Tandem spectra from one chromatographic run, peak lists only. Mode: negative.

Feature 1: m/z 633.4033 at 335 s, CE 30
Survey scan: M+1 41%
633.398 100

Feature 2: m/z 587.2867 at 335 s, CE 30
173.045 100

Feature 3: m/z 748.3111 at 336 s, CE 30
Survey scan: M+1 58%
586.276 100
412.222 60
109.806 24

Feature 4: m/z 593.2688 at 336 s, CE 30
593.266 100
513.320 18
225.008 13

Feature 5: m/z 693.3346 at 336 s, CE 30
397.133 100

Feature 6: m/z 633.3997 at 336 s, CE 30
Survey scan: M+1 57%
633.402 100
113.024 13
567.134 7

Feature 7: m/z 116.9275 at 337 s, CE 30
100.926 100

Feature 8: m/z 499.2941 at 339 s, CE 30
457.282 100

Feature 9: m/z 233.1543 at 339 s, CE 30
233.155 100

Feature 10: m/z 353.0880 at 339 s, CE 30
191.057 100

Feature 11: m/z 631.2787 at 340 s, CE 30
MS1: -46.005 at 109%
587.286 100
161.023 43
101.930 15

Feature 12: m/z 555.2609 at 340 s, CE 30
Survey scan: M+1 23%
133.028 100
173.044 58
350.302 23

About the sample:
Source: Ipomoea batatas
Instrument: Shimadzu LCMS-9030
Strain: Jane
Extract: 80% methanol
Method: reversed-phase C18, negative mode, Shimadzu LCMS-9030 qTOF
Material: leaves
Run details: chromatography: Reversed phase; Shim pack Velox C18 (100 x 2.1 mm, 2.7 um); number: 1
Data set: Metabolomic profiles of sweet potato (Ipomoea batatas) cultivars: Insights into biochemical differences
Repository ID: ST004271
